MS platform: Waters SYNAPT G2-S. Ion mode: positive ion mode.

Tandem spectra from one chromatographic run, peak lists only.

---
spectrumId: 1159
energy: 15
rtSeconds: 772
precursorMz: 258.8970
mzs: [193.050, 198.099, 200.095, 201.113, 206.017, 213.135, 215.788, 219.145, 241.269, 244.237]
intensities: [100, 96, 87, 65, 70, 78, 74, 87, 74, 100]

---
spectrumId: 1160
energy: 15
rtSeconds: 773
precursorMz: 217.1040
mzs: [108.080, 118.065, 121.052, 121.075, 122.084, 124.087, 144.080, 144.087, 149.082, 159.066, 162.100, 162.127, 189.076, 202.119, 217.104]
intensities: [32, 32, 79, 100, 89, 40, 40, 32, 49, 74, 60, 77, 36, 40, 36]

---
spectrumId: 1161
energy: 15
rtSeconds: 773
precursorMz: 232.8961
mzs: [103.014, 122.072, 134.097, 146.099, 149.104, 160.112, 174.105, 174.125, 177.059, 177.102, 181.089, 188.116, 190.107, 191.127, 195.111, 220.110]
intensities: [79, 62, 82, 41, 74, 69, 100, 59, 69, 64, 56, 41, 95, 49, 49, 54]

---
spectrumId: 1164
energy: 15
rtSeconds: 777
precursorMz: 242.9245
mzs: [118.065, 124.074, 131.058, 147.084, 148.085, 158.094, 164.052, 171.093, 172.061, 175.122, 217.110, 218.069, 229.110]
intensities: [37, 61, 100, 65, 43, 35, 67, 41, 61, 65, 41, 96, 30]

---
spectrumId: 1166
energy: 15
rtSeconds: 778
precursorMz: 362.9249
mzs: [132.049, 184.883, 185.061, 230.817, 242.148, 289.133]
intensities: [38, 38, 55, 45, 43, 100]

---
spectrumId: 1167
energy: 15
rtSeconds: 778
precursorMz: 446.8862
mzs: [158.967, 163.065, 174.940, 175.941, 189.054, 242.922, 243.062, 282.049, 341.768, 350.165, 359.707, 365.116]
intensities: [57, 59, 66, 50, 87, 53, 70, 73, 50, 100, 57, 87]

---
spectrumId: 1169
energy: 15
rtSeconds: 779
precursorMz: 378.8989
mzs: [121.003, 127.980, 151.087, 152.969, 160.046, 161.043, 190.860, 202.175, 211.881, 225.975, 236.063, 243.880, 249.024, 279.308, 286.043, 286.730, 291.252, 309.707, 340.308, 343.736, 350.953, 372.263]
intensities: [75, 88, 100, 68, 100, 90, 68, 80, 80, 85, 83, 98, 92, 76, 76, 90, 76, 69, 69, 73, 100, 80]

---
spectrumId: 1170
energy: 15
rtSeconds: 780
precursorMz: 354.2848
mzs: [117.057, 144.954, 181.934, 184.888, 216.247, 231.127, 233.251, 266.998, 271.024, 277.131, 295.162, 310.300, 314.151, 322.996, 327.029]
intensities: [49, 40, 100, 49, 43, 43, 43, 43, 66, 57, 66, 77, 46, 89, 40]

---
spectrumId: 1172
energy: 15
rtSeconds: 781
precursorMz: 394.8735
mzs: [122.924, 144.930, 182.170, 211.907, 227.859, 231.176, 272.011, 280.925, 286.972, 294.062, 302.058, 357.148]
intensities: [25, 15, 19, 15, 32, 11, 16, 11, 27, 16, 17, 100]

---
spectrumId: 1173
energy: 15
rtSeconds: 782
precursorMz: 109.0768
mzs: [109.077]
intensities: [100]

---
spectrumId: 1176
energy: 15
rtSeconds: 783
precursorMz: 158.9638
mzs: [118.063, 119.991, 121.077, 130.076, 143.188, 146.070, 146.081, 148.900, 151.085]
intensities: [100, 45, 48, 58, 61, 48, 100, 52, 45]

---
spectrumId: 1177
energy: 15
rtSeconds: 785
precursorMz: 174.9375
mzs: [106.064, 130.068, 134.073, 135.015, 136.136, 137.099, 147.077, 147.090, 158.069, 163.035]
intensities: [40, 54, 40, 48, 43, 89, 46, 57, 43, 100]

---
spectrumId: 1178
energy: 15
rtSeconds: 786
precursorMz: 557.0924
mzs: [112.895, 132.989, 158.962, 185.891, 216.840, 218.834, 228.206, 240.913, 252.961, 278.921, 303.128, 308.904, 327.201, 352.804, 357.141, 368.234, 377.854, 391.114, 402.402, 421.124, 516.253, 557.092]
intensities: [19, 27, 100, 40, 25, 25, 62, 30, 22, 62, 40, 29, 23, 21, 43, 23, 29, 19, 18, 42, 21, 93]

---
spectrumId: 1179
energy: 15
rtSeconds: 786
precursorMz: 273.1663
mzs: [117.057, 148.035, 158.096, 188.085, 231.140, 238.119, 273.170]
intensities: [27, 51, 47, 29, 39, 41, 100]

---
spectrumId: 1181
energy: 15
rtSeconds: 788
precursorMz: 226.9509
mzs: [104.043, 111.967, 116.996, 139.992, 144.979, 150.081, 153.843, 156.081, 158.084, 174.036, 174.137, 184.201, 186.941, 189.053, 189.103, 190.157, 193.847, 200.197, 202.108, 207.903, 211.166, 212.981]
intensities: [76, 68, 84, 49, 51, 51, 81, 60, 56, 62, 83, 83, 49, 76, 65, 100, 52, 56, 78, 67, 51, 51]

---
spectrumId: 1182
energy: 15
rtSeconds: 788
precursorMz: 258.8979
mzs: [111.016, 125.082, 130.066, 140.038, 159.095, 162.090, 177.141, 191.119, 198.085, 225.036, 236.732, 241.088, 253.916]
intensities: [51, 41, 95, 54, 100, 62, 59, 70, 41, 73, 43, 57, 62]

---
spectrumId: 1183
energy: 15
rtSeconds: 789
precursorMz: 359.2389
mzs: [177.091, 197.015, 200.144, 240.269, 240.815, 242.080, 243.082, 247.792, 294.942, 317.233, 329.966, 340.691, 351.240, 359.236]
intensities: [10, 10, 10, 6, 11, 8, 7, 5, 6, 9, 6, 8, 7, 100]

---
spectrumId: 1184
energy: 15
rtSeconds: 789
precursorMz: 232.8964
mzs: [104.073, 106.068, 117.062, 119.060, 149.079, 176.141, 179.104, 187.096, 192.114, 193.129, 216.071, 226.072]
intensities: [43, 59, 41, 52, 48, 34, 45, 75, 34, 54, 34, 100]

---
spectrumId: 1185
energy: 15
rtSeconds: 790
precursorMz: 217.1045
mzs: [121.090, 133.041, 177.090, 217.105]
intensities: [100, 95, 37, 98]

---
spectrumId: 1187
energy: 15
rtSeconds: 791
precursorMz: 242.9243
mzs: [108.910, 109.911, 112.966, 113.089, 115.120, 116.991, 137.918, 137.933, 149.031, 152.887, 163.199, 170.053, 175.177, 179.923, 183.907, 183.927, 200.132, 205.145, 214.882, 216.765, 225.251, 230.781]
intensities: [100, 54, 58, 48, 78, 48, 80, 54, 67, 49, 57, 67, 59, 88, 54, 58, 51, 63, 52, 65, 54, 74]

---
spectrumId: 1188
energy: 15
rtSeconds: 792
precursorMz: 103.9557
mzs: [103.133]
intensities: [100]

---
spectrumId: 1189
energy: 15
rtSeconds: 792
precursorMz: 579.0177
mzs: [106.951, 112.896, 122.923, 123.164, 158.965, 174.940, 190.917, 212.247, 248.930, 317.104, 375.129, 385.981, 411.268, 429.107, 457.733, 469.906, 499.317, 503.315, 504.890, 523.254, 535.267, 540.242]
intensities: [100, 36, 36, 28, 81, 47, 23, 17, 37, 17, 14, 18, 18, 30, 18, 84, 19, 14, 30, 28, 15, 28]

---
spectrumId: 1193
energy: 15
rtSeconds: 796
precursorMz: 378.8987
mzs: [107.870, 132.966, 148.938, 153.119, 188.023, 192.185, 194.886, 195.935, 201.150, 245.169, 257.091, 270.069, 276.771, 282.883, 285.174, 289.718, 315.295, 319.955, 329.695, 351.097, 359.052, 373.810]
intensities: [87, 67, 69, 72, 80, 67, 71, 67, 74, 89, 89, 74, 100, 75, 71, 72, 94, 70, 71, 71, 82, 71]

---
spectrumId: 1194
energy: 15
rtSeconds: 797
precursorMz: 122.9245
mzs: [101.595, 107.877, 115.098]
intensities: [100, 83, 43]

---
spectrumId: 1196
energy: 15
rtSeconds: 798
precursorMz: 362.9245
mzs: [154.122, 208.216, 209.130, 242.109, 324.991, 325.959]
intensities: [38, 79, 95, 44, 49, 100]

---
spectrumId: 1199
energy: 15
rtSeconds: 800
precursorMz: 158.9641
mzs: [103.967, 106.948, 108.101, 111.875, 116.061, 118.868, 118.941, 119.014, 119.926, 120.082, 121.158, 121.982, 123.008, 125.897, 126.858, 137.862, 138.052, 140.838, 143.070, 149.866, 149.961, 156.835]
intensities: [100, 53, 53, 50, 71, 45, 50, 63, 50, 47, 50, 63, 68, 52, 66, 47, 68, 47, 50, 50, 50, 50]

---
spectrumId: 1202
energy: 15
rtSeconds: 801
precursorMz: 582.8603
mzs: [106.951, 174.937, 175.223, 193.982, 219.922, 226.950, 229.025, 230.141, 242.925, 255.147, 277.884, 303.086, 331.906, 337.173, 340.836, 393.396, 393.844, 455.072, 460.257, 483.877, 487.101, 499.376]
intensities: [100, 36, 13, 16, 14, 29, 13, 11, 50, 30, 12, 11, 11, 18, 14, 16, 16, 14, 20, 12, 12, 13]

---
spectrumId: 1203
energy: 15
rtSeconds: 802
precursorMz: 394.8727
mzs: [124.990, 138.066, 148.088, 149.094, 156.044, 156.887, 156.920, 158.930, 162.010, 177.015, 190.159, 205.927, 211.129, 224.234, 231.120, 231.130, 255.869, 259.889, 271.163, 272.171, 285.984, 303.735]
intensities: [59, 45, 45, 65, 29, 51, 55, 33, 29, 57, 49, 41, 37, 29, 51, 100, 31, 29, 35, 78, 37, 37]

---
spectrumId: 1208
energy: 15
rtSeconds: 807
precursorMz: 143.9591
mzs: [103.955]
intensities: [100]

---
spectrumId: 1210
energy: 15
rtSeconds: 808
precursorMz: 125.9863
mzs: [100.918, 105.965, 110.141, 111.139, 113.967, 115.134]
intensities: [45, 65, 77, 52, 100, 97]

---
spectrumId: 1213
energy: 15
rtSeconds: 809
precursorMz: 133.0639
mzs: [100.956, 102.954, 125.964, 126.959]
intensities: [95, 77, 100, 47]

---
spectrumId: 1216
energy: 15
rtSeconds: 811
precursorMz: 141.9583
mzs: [100.958, 103.081, 120.118, 122.996, 134.993]
intensities: [39, 42, 64, 100, 42]

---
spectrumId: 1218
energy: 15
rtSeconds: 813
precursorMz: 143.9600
mzs: [121.965]
intensities: [100]

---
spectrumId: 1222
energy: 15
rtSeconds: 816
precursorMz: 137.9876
mzs: [105.947, 110.058, 118.084, 121.122, 122.830, 123.092, 127.066, 127.123, 128.011, 131.939]
intensities: [40, 38, 48, 92, 96, 100, 64, 42, 30, 84]

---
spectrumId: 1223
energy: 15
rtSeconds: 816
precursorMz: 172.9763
mzs: [117.058, 131.355, 135.068, 145.092, 146.483, 159.308]
intensities: [15, 14, 9, 10, 14, 100]

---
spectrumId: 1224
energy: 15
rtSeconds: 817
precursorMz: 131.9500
mzs: [115.963]
intensities: [100]

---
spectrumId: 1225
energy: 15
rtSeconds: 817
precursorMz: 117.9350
mzs: [105.197, 114.446]
intensities: [64, 100]

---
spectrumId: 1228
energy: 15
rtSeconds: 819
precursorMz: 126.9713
mzs: [104.301, 110.582, 111.971, 112.588, 114.578, 115.055, 117.183, 117.663, 118.046]
intensities: [83, 65, 96, 65, 65, 72, 100, 70, 86]

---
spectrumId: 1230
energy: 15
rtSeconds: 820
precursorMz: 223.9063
mzs: [100.932, 102.027, 112.957, 113.962, 116.932, 118.941, 120.951, 121.981, 127.865, 140.919, 141.921, 141.934, 141.958, 171.943, 193.029, 206.832, 207.961]
intensities: [20, 100, 8, 8, 7, 15, 8, 12, 13, 10, 8, 7, 23, 10, 15, 8, 9]

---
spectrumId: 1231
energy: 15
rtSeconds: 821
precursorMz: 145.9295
mzs: [102.622, 112.622]
intensities: [100, 72]

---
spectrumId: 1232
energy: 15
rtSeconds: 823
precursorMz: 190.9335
mzs: [112.956, 113.963, 132.085, 136.931]
intensities: [51, 100, 37, 49]

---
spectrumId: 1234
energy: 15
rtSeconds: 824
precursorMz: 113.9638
mzs: [100.353, 100.408, 102.310, 102.544, 107.943, 110.053, 110.610, 111.555, 111.797]
intensities: [31, 46, 64, 31, 44, 62, 100, 38, 33]

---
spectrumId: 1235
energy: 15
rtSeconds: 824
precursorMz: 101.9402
mzs: [100.580, 101.649]
intensities: [18, 100]

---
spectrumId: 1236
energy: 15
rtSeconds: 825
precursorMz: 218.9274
mzs: [115.055, 125.924, 132.905, 142.930, 159.955, 164.121, 175.982, 196.899, 209.872]
intensities: [48, 54, 84, 45, 71, 61, 87, 48, 100]

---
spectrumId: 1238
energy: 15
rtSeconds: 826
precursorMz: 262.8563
mzs: [130.051, 131.917, 132.902, 133.912, 134.919, 136.075, 136.903, 143.054, 150.916, 151.923, 153.920, 167.921, 173.931, 183.924, 196.920, 203.820]
intensities: [16, 13, 36, 100, 7, 15, 13, 12, 12, 68, 13, 14, 10, 16, 17, 8]

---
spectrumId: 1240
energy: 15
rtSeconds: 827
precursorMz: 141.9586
mzs: [101.981, 103.096, 103.955, 104.907, 114.072, 115.939, 125.040]
intensities: [39, 100, 55, 37, 46, 37, 59]

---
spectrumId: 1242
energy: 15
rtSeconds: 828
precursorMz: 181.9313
mzs: [100.926, 126.972, 139.986]
intensities: [70, 85, 100]

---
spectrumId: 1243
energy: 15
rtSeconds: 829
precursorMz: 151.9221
mzs: [106.067, 141.057]
intensities: [45, 100]

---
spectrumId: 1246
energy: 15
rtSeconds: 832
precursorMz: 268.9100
mzs: [112.957, 150.914, 155.858, 164.927, 168.924, 186.912, 196.116, 235.828]
intensities: [34, 100, 87, 58, 31, 24, 23, 32]

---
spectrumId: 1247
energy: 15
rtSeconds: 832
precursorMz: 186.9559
mzs: [100.954, 108.954, 117.004, 135.011, 146.109]
intensities: [31, 63, 100, 53, 43]

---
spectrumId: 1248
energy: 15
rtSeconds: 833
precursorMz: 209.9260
mzs: [101.941, 110.904, 113.965, 126.971, 130.942, 131.969, 137.135, 138.947, 163.906, 166.981, 167.919, 189.846]
intensities: [62, 78, 100, 96, 78, 70, 81, 93, 85, 93, 74, 56]

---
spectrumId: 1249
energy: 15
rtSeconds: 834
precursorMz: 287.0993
mzs: [139.987, 144.864, 148.924, 149.907, 158.888, 172.865, 174.103, 186.052, 197.891, 201.884, 234.832]
intensities: [76, 47, 71, 53, 59, 50, 100, 100, 76, 41, 79]

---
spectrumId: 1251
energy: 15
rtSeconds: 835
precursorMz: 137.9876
mzs: [100.085, 100.877, 100.889, 102.948, 110.058, 114.846, 117.019, 123.940, 128.960, 134.004]
intensities: [32, 27, 52, 100, 37, 31, 26, 29, 26, 29]

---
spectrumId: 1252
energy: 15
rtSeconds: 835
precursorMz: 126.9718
mzs: [100.171]
intensities: [100]

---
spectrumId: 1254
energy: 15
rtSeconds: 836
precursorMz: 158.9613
mzs: [102.091, 109.253, 118.066, 124.906, 134.620]
intensities: [100, 48, 34, 57, 34]

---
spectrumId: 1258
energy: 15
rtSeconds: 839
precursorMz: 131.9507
mzs: [109.825]
intensities: [100]

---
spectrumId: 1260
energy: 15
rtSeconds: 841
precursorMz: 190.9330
mzs: [113.963]
intensities: [100]

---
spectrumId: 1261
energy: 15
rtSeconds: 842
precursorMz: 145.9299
mzs: [103.663]
intensities: [100]

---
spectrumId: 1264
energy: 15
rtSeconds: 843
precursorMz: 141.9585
mzs: [112.143, 132.072]
intensities: [100, 77]

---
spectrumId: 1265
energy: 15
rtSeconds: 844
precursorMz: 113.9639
mzs: [114.054]
intensities: [100]

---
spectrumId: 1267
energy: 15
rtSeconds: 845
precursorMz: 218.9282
mzs: [117.070, 122.950, 132.889, 137.987, 150.963]
intensities: [62, 100, 92, 45, 71]

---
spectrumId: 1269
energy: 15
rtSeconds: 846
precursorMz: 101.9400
mzs: [101.963]
intensities: [100]

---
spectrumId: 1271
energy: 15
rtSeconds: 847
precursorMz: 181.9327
mzs: [148.804, 167.638, 170.069]
intensities: [88, 100, 86]
